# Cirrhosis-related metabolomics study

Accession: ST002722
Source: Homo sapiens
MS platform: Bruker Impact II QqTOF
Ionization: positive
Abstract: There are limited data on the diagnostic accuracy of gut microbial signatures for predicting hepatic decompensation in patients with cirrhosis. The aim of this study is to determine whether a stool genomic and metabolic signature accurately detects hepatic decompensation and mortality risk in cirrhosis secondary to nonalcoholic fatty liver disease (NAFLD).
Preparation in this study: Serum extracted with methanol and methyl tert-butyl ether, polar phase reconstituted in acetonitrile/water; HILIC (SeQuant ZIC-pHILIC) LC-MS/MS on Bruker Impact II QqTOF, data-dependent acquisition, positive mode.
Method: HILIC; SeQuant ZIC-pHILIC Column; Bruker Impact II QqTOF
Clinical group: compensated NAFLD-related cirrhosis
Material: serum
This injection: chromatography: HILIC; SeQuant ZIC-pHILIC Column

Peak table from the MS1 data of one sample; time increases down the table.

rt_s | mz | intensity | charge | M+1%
166 | 139.111 | 1.4e3 | - | -
166 | 672.272 | 1.2e3 | - | -
166 | 678.476 | 1.1e3 | - | -
166 | 767.033 | 1.0e3 | - | -
166 | 771.942 | 9.9e2 | - | -
166 | 253.144 | 9.7e2 | - | -
169 | 167.106 | 2.2e3 | - | -
169 | 151.075 | 2.0e3 | - | -
169 | 724.507 | 1.8e3 | - | -
169 | 377.232 | 1.8e3 | - | -
169 | 169.085 | 1.7e3 | - | -
169 | 341.212 | 1.7e3 | - | -
169 | 281.158 | 1.5e3 | - | -
169 | 678.275 | 1.1e3 | - | -
169 | 696.989 | 1.0e3 | - | -
172 | 173.080 | 2.2e3 | - | -
172 | 135.101 | 1.8e3 | - | -
172 | 339.197 | 1.7e3 | - | -
172 | 663.463 | 1.4e3 | - | -
172 | 783.344 | 1.4e3 | - | -
172 | 271.155 | 1.2e3 | - | -
172 | 317.210 | 1.1e3 | - | -
172 | 649.253 | 8.7e2 | - | -
172 | 695.286 | 8.7e2 | - | -
175 | 736.120 | 1.3e3 | - | -
175 | 412.266 | 1.3e3 | - | -
175 | 372.274 | 1.2e3 | - | -
175 | 683.683 | 1.2e3 | - | -
175 | 676.467 | 1.1e3 | - | -
175 | 123.080 | 1.0e3 | - | -
175 | 670.468 | 9.0e2 | - | -
178 | 177.111 | 2.0e3 | - | -
178 | 333.206 | 1.9e3 | - | -
178 | 225.112 | 1.6e3 | - | -
178 | 701.897 | 1.3e3 | - | -
178 | 677.479 | 7.6e2 | - | -
181 | 739.320 | 1.7e3 | - | -
181 | 692.689 | 1.3e3 | - | -
181 | 722.300 | 1.1e3 | - | -
181 | 633.255 | 1.0e3 | - | -
